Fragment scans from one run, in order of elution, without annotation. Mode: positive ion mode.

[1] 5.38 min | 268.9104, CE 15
176.0227	100
128.8946	75
226.0836	63
148.9228	56
192.8753	53
210.8784	51
150.9124	50
207.8705	50
60.8916	47
61.9316	47
164.0527	46
174.7899	46
179.8889	41
51.0362	38
181.9172	37
126.1302	35
55.0466	35
176.8850	34

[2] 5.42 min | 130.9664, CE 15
106.7204	100
118.9607	77
71.9266	75
124.9671	73

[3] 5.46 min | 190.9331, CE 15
135.0458	100
132.9021	70
107.0489	60
132.9085	42
110.0088	36
110.9774	31
131.9101	25
173.0777	25
142.9260	23
168.9255	23
134.8916	22
163.0166	20
135.0409	20

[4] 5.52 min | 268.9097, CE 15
192.8712	100
210.8830	89
241.1854	76
184.2128	64
213.8143	64
96.9357	57
128.9092	56
153.1221	56
113.9752	54
150.9081	51
115.0548	51
195.7648	50
248.3001	50
127.0071	49
196.8851	49
126.0885	47
244.2493	44
198.1278	43

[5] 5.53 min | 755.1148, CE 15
755.1188	100
750.8642	96
402.1924	93
551.9225	83
728.6843	81
746.8367	80
231.0592	66
662.0081	65
110.0720	64
633.8105	64
221.0775	54
481.0125	52
490.2118	51
565.7382	51
695.9990	51
374.8532	49
381.1370	49
461.2542	49

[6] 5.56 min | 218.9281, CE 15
151.9216	100
143.0716	87
115.0560	70
138.9669	60
128.0637	52
133.9118	43
180.9879	35
125.8901	33
150.9127	32
135.9279	27
171.8566	27
140.9594	25
131.9180	23
203.0853	23

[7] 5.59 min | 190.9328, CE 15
118.9174	100
135.0443	100
90.9041	71
170.9137	62
151.9122	56
133.9007	50

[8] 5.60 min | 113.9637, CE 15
87.3981	100

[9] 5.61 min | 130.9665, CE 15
98.9607	100
126.9575	41

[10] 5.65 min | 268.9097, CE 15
210.8829	100
196.2501	66
174.9375	65
103.0174	63
126.9860	57
120.9565	53
208.1480	46
127.1590	42
134.1354	42
192.0746	42
235.9957	41
185.9106	40
192.0352	39
205.8672	36
116.9863	35
166.0038	34
181.0368	34
201.1272	34

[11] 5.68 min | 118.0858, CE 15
95.7365	100
118.0834	100
50.6839	71
92.0233	68

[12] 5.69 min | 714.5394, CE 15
349.1389	100
136.0593	87
431.7684	83
612.8205	79
576.7469	72
635.6863	64
561.6000	60
580.0820	60
470.6979	55
477.7540	55
548.1664	55
129.1001	47
569.7781	47
335.1516	45
663.3963	43
110.0697	42
556.5797	40
578.6246	40

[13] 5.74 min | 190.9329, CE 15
135.0436	100
152.0578	94
167.0868	62
150.9116	60
105.9643	50
132.8981	44
134.0515	38
172.8628	31

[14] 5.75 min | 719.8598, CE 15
306.0725	100
240.1324	78
616.6678	76
70.0642	74
579.3950	64
315.0928	54
86.0977	54
309.1545	50
445.3921	48
413.7651	44
565.7120	44
635.3340	44
110.0716	40
587.2149	40
437.7167	38
524.8705	38
343.3622	36
511.7035	36

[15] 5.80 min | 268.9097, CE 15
98.0353	100
148.9240	90
149.9064	82
199.8698	80
132.9021	76
209.8733	76
167.9169	73
153.8664	71
215.7841	71
232.0150	68
143.0734	63
156.8907	63
128.0651	51
138.9641	51
176.8973	51
157.0443	46
198.9316	46
254.9282	46

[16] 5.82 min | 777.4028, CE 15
595.2481	100
761.7302	45
232.9358	44
539.5270	42
751.5826	40
680.7167	33
673.6022	29
680.6304	29
238.8761	28
390.1117	24
762.6456	24
184.0723	22
468.3195	20
558.2856	20
564.9907	20
688.3320	20
454.2531	18
628.5460	18

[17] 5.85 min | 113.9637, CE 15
108.8912	100
91.8619	35
90.9092	31

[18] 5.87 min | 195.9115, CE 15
113.9625	100
180.0431	59
167.0768	33
115.0548	32
132.9032	28
183.1513	22
141.0721	21
172.1145	16
120.9549	13
193.8794	12

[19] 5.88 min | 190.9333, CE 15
132.9050	100
126.0402	49
167.0861	28
172.8649	24
96.0386	22
96.0586	21
171.8364	21

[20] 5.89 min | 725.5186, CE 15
624.3526	100
672.6138	59
394.4403	57
589.7908	55
616.3129	53
511.7327	45
132.1207	43
208.2639	39
419.9467	36
396.2259	33
428.2057	30
284.0653	29
493.1421	29
701.3171	29
670.8528	28
223.1562	27
556.4609	26
434.2165	24

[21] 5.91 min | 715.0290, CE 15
715.0278	100
696.1801	75
692.3404	48
634.8271	39
327.1346	37
692.8352	36
706.3383	32
712.8998	31
634.5787	29
72.0897	28
374.1622	28
603.0814	28
338.6835	28
624.3482	28
663.8464	27
158.0611	26
590.7787	25
276.7018	24

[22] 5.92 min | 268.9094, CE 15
211.8788	100
156.8576	83
211.0938	81
206.8879	76
181.9288	67
212.9808	64
198.9254	60
130.9072	52
179.0454	50
212.0094	50
235.8747	50
210.8811	47
169.0133	45
190.9337	45
156.9792	40
196.8820	40
176.9637	40
180.8928	40

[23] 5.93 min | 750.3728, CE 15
708.3235	100
205.1005	89
675.8207	85
733.8962	85
685.8298	83
234.1485	81
519.0925	79
323.7533	72
615.3199	72
536.0911	68
671.2379	68
750.3789	68
125.9515	66
259.1542	66
542.3492	64
667.3009	64
714.6413	64
380.1866	62

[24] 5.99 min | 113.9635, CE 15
87.9284	100
83.0718	83
89.1055	76
88.9953	58
101.0919	54
103.9013	51
95.9287	41
80.9792	34
81.9467	34
78.9426	32
59.0238	32
70.8923	31
106.9915	31

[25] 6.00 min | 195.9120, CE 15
120.9529	100
113.9655	79
181.8700	66
74.9380	50
95.1200	50
73.9542	45

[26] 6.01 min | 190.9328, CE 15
172.0614	100
119.0192	80
152.0395	77
133.0155	67
107.0475	63
81.0018	50

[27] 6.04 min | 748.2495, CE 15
724.8737	100
746.2599	73
741.2150	71
385.1649	65
136.0754	58
725.8591	56
664.8445	51
746.4916	49
739.9478	48
715.3630	45
363.1087	43
436.8647	42
746.0541	41
740.5246	37
720.1649	36
255.1783	35
171.1159	34
514.2489	34

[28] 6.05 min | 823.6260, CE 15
244.1286	100
130.0471	98
270.8624	76
820.2070	76
796.3939	75
703.8608	69
615.1150	64
136.0752	62
178.9246	55
467.8076	55
747.2026	52
768.2294	50
329.1751	49
246.8690	47
480.7520	47
714.3773	47
217.1368	46
664.3370	46

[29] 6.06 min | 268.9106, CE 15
166.9344	100
154.9672	63
122.9491	52
149.9020	50
254.8751	46
211.8830	43
211.8761	42
148.9247	40
122.0980	37
147.0657	37
137.8695	33
178.8942	33
173.2101	31
189.9616	30
229.8944	28
186.8837	27
252.1169	27
162.9744	25

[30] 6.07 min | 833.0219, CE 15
809.4355	100
800.7479	88
184.0696	78
777.6085	75
778.4183	70
748.0058	62
271.0904	50
371.8245	47
615.0140	45
711.7084	43
695.0382	39
604.8440	38
784.6951	35
709.3566	33
330.9421	32
703.4778	32
658.4642	31
454.1181	30

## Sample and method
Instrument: Waters SYNAPT G2-S
